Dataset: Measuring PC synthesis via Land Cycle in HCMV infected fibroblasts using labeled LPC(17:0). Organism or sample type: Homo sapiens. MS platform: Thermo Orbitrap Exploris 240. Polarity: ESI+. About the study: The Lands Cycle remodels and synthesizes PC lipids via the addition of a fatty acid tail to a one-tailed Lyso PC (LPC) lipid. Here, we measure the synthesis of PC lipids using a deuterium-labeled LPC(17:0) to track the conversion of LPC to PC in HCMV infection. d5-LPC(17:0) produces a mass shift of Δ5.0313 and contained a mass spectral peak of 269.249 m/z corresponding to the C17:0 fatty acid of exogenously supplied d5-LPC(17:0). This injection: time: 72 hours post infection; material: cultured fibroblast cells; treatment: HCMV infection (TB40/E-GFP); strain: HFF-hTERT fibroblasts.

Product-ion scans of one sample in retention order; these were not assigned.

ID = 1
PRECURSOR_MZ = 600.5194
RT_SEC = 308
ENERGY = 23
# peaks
184.0732|1.00
370.2418|0.75
104.1073|0.73
133.0859|0.71
92.8842|0.70
468.0034|0.70
377.7713|0.68
288.1362|0.62

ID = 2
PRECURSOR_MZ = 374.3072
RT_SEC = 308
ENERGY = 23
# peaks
167.0828|1.00
326.9213|0.99
192.7779|0.96
287.7107|0.94

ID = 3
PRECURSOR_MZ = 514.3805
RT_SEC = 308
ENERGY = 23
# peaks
184.0733|1.00
514.3806|0.99
104.1069|0.84
497.3752|0.21
496.3691|0.10
88.9784|0.03

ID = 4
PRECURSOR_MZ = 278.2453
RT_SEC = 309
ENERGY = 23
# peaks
278.2448|1.00
58.0541|0.08
228.9624|0.08
87.9091|0.08
148.1914|0.07
146.9334|0.07

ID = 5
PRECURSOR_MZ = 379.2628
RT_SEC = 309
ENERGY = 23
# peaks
379.2618|1.00
202.0659|0.02
82.9990|0.02
330.8450|0.02
198.7924|0.01
100.0600|0.01
348.3916|0.01

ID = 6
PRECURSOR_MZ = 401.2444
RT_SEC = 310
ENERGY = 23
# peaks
401.2445|1.00
338.6755|0.01
145.0481|0.01
278.9728|0.01
123.1258|0.01
118.8803|0.01

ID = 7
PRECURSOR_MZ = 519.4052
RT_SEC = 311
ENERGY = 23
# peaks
447.1422|1.00
299.0628|0.51
480.9965|0.47
424.3658|0.44
228.9745|0.44
116.1501|0.44
189.2378|0.42
378.3911|0.40
228.0846|0.38

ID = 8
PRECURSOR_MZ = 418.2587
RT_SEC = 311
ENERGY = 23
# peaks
228.9629|1.00
400.3286|0.86
418.2599|0.78
347.4146|0.72
193.0476|0.71
165.1139|0.69
262.0621|0.67
59.0223|0.65

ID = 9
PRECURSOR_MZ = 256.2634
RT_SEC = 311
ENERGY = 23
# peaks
256.2632|1.00

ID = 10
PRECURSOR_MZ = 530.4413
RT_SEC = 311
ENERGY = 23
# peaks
104.1069|1.00
184.0732|0.96
487.2784|0.75
164.0085|0.42
512.3961|0.31
185.0771|0.18
369.3004|0.17
266.1740|0.15
105.1102|0.14
228.9684|0.13
304.9944|0.12
259.0706|0.11
90.9471|0.10
461.9454|0.10
446.2550|0.10
180.0729|0.10
62.9528|0.10
391.3112|0.09
75.0526|0.09

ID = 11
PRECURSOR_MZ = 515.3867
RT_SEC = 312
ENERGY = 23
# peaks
515.3858|1.00
184.0731|0.38
104.1068|0.36
497.3751|0.14

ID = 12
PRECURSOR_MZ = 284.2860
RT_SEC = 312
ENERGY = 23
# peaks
284.2946|1.00

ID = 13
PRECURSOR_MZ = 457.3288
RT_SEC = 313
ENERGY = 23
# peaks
457.3279|1.00
80.9477|0.03
247.1414|0.02
204.8524|0.02
265.7156|0.02
152.1922|0.02

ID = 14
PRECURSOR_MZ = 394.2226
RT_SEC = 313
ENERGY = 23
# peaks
251.3631|1.00
140.4443|0.93
97.1188|0.91
233.5150|0.90
56.1299|0.86
228.9635|0.85
133.5140|0.82
122.2034|0.78

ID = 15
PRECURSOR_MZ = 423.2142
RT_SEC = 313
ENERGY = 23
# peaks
423.2141|1.00
160.9272|0.02
370.1973|0.02
119.8590|0.02

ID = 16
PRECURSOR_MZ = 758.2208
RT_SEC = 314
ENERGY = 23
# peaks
299.0612|1.00
429.0884|0.53
355.0695|0.41
503.1069|0.41
415.0356|0.36
359.0286|0.35
281.0511|0.31
239.0948|0.16
184.0737|0.15
221.0850|0.13
149.0450|0.11
295.1036|0.10
758.2185|0.09
228.9661|0.09
341.0163|0.06
225.0433|0.06
299.0813|0.06
167.0551|0.05
299.7201|0.05
389.1133|0.05
152.0990|0.05
80.9478|0.05
668.5673|0.04
142.8614|0.04
306.1835|0.04
284.1086|0.04

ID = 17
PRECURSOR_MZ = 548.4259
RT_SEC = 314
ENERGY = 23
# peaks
184.0735|1.00
328.9899|0.80
140.1840|0.76
152.9948|0.71
133.0850|0.67
124.9168|0.66

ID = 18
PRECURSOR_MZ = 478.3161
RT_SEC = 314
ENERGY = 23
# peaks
228.9656|1.00
374.3155|0.59
123.1043|0.58
188.7904|0.57
399.8317|0.56
447.0052|0.55
381.1556|0.54
171.0644|0.53
88.9077|0.51
103.0169|0.49

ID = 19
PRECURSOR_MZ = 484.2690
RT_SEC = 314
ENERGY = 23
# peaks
484.2748|1.00
133.0863|0.14
428.2885|0.11
453.0219|0.10
225.1719|0.10
215.2255|0.10
246.9250|0.10
96.0524|0.09
199.0957|0.09
89.0600|0.09
444.0173|0.09
59.9815|0.09
229.0616|0.08

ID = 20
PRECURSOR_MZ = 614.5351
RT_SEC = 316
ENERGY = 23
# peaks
184.0739|1.00
133.0859|0.85
415.2538|0.73
228.9614|0.67
358.0664|0.64
89.0598|0.58
195.8351|0.57
471.8504|0.55
133.8542|0.54
514.0616|0.51

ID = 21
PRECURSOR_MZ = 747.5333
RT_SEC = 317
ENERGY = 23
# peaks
177.1125|1.00
221.1387|0.66
202.0661|0.43
228.9700|0.28
384.6548|0.25
420.0648|0.23
371.0697|0.23
184.0743|0.22

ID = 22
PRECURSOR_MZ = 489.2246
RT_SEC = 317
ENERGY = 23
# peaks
489.2256|1.00
305.3127|0.03
400.9863|0.02
417.3899|0.02
433.2520|0.02
58.0337|0.02
206.0893|0.02
365.9734|0.02

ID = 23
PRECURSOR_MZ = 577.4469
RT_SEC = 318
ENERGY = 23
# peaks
184.0739|1.00
202.0889|0.76
228.9659|0.69
331.1038|0.67
355.0672|0.63
365.7909|0.62
504.2541|0.54

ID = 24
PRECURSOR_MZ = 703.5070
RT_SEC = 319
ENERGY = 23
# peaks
184.0734|1.00
177.1123|0.39
221.1384|0.27
199.1253|0.09
243.1520|0.08
341.3418|0.08
353.2176|0.07
397.2432|0.07
309.1920|0.05
560.8427|0.05
155.0993|0.05
175.0959|0.05
675.0294|0.05
535.4521|0.04
250.9519|0.04
385.3714|0.04
413.1839|0.04
619.4911|0.04
584.9174|0.04
171.0283|0.04
265.1630|0.04
255.2933|0.04
608.9552|0.03

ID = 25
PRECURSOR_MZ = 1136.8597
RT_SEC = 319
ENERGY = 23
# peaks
173.1535|1.00
231.1954|0.13
228.9694|0.10
175.1327|0.09
824.2224|0.07
373.4544|0.07
286.8871|0.07
819.8093|0.06
131.0181|0.06

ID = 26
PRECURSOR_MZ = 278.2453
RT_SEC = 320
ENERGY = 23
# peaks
278.2450|1.00
228.9633|0.14

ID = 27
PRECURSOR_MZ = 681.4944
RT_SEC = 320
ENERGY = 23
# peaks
177.1120|1.00
184.0733|0.86
221.1385|0.69
199.1253|0.46
681.4948|0.41
265.1647|0.29
341.3418|0.27
243.1518|0.24
309.1901|0.20
353.2164|0.15
297.3156|0.11
175.0971|0.09
155.0994|0.09
168.1070|0.09
327.2020|0.08
397.2430|0.08
472.4453|0.08
505.6680|0.08
679.4062|0.08
161.1175|0.07
218.1458|0.06

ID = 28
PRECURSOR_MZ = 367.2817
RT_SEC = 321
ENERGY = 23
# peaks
367.2821|1.00
228.9673|0.04
88.9783|0.03
318.2155|0.02
70.0983|0.02
76.1111|0.02
70.0596|0.02

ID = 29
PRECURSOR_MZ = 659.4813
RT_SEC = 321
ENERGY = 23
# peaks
177.1120|1.00
221.1384|0.69
199.1257|0.44
341.3414|0.29
385.3671|0.26
265.1651|0.26
243.1522|0.22
309.1913|0.21
155.0992|0.16
202.0892|0.12
353.2187|0.11
397.2442|0.10
161.1171|0.10
175.0963|0.10
635.3859|0.09
283.1752|0.08
622.1647|0.06
232.2026|0.06
296.2094|0.06
406.6504|0.06
606.0243|0.06
212.2356|0.05

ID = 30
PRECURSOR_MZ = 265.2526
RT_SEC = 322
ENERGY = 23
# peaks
265.2520|1.00
247.2420|0.16

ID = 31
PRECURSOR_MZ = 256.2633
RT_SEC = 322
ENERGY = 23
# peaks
256.2631|1.00

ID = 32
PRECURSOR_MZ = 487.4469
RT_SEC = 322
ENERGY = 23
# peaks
445.2698|1.00
469.1804|0.81
228.9638|0.67
161.1226|0.46
298.3158|0.45

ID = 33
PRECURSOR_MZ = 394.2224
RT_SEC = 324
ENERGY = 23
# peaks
228.9624|1.00
202.0895|0.56
116.0224|0.32
50.9602|0.29
143.8964|0.29

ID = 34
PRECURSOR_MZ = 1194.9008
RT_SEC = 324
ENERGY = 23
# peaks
173.1536|1.00
175.1331|0.16
1194.8829|0.14
286.7851|0.12
1079.1537|0.10
1063.8682|0.10
266.7542|0.09

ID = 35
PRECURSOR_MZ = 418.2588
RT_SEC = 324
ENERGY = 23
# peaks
202.0894|1.00
240.0334|0.60
173.0962|0.59
153.9202|0.56

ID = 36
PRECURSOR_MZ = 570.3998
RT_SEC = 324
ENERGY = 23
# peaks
371.2285|1.00
202.0894|0.69
536.4447|0.41
406.9165|0.39
200.1291|0.38
257.1595|0.38
556.9111|0.37
75.0153|0.37
130.0536|0.35
103.1275|0.32
110.9417|0.32

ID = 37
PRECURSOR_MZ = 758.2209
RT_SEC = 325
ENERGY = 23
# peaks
299.0613|1.00
429.0882|0.67
503.1072|0.60
355.0693|0.50
281.0510|0.42
415.0358|0.40
359.0288|0.38
239.0946|0.24
149.0451|0.19
341.0179|0.14
221.0841|0.13
184.0734|0.13
225.0432|0.13
167.0554|0.10
758.2219|0.10
295.1036|0.09
194.8416|0.07
526.9700|0.06
115.0753|0.06
418.4328|0.06
149.0770|0.06
682.7606|0.06
649.6462|0.05
489.9411|0.05
695.7256|0.05
125.1167|0.05
688.6766|0.05
96.8932|0.05

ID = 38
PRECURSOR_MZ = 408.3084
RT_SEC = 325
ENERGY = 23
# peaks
228.9679|1.00
202.0894|0.77
408.3098|0.59
100.1032|0.45
278.8197|0.44
346.7935|0.41

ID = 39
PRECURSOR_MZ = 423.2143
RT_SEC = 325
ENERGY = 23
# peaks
423.2135|1.00
109.0258|0.02
213.1951|0.02
177.1014|0.02

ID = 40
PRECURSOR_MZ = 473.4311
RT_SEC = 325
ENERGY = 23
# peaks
88.9784|1.00
425.5122|0.86
277.0305|0.77
103.9427|0.71

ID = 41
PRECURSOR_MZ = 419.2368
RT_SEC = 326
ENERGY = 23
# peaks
363.1720|1.00
307.1095|0.58
419.2371|0.51
228.9668|0.49
88.9782|0.41
65.9119|0.37

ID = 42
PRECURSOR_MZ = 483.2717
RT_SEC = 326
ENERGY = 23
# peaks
467.3546|1.00
428.2861|0.92
133.0863|0.83
153.9991|0.74
81.1128|0.71
149.9593|0.69
222.7535|0.68
127.1007|0.66
292.0599|0.66
385.9168|0.64

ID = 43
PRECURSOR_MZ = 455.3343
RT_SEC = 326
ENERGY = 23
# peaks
455.3338|1.00
228.9676|0.01
198.7916|0.01
107.8540|0.01
59.9391|0.01
164.8556|0.01

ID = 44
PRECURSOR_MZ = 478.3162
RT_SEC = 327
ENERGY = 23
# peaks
85.5297|1.00
231.3210|0.97
73.1554|0.94
132.3074|0.89
66.9134|0.84

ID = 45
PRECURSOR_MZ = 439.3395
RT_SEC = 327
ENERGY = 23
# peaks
439.3403|1.00
95.0376|0.02
80.0249|0.02
57.9987|0.02

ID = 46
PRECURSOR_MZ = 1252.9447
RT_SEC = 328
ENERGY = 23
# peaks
202.0781|1.00
173.1538|0.93
228.9670|0.25
259.1386|0.18
794.5154|0.17
175.1337|0.16
193.0012|0.15
551.9054|0.15
258.9592|0.15
160.1127|0.15
304.8791|0.15
448.3537|0.13
227.8821|0.13

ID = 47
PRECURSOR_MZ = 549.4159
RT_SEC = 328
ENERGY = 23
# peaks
177.1123|1.00
202.0781|0.90
133.0860|0.85
199.1258|0.54
221.1389|0.52
406.2473|0.26
203.0822|0.23
158.8412|0.17
171.0589|0.17
155.0987|0.17
282.0865|0.16

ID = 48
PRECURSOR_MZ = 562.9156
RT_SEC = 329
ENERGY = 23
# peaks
202.0779|1.00
133.0862|0.68
221.1389|0.36
177.1126|0.34
475.0044|0.21
127.1682|0.17
342.7091|0.14
161.8096|0.14
306.9135|0.14
129.1743|0.13

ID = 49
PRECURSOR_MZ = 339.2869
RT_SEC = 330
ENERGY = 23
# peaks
339.2867|1.00
322.3187|0.01

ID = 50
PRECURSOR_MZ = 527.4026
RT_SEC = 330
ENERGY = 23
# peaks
133.0861|1.00
202.0893|0.64
228.9702|0.45
413.1274|0.38
137.9851|0.37
225.2372|0.36
243.1526|0.33
244.7557|0.33
250.7708|0.32

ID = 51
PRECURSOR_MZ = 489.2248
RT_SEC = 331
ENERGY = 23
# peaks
489.2254|1.00
433.2520|0.05
377.1879|0.04
88.9784|0.02
123.9453|0.02
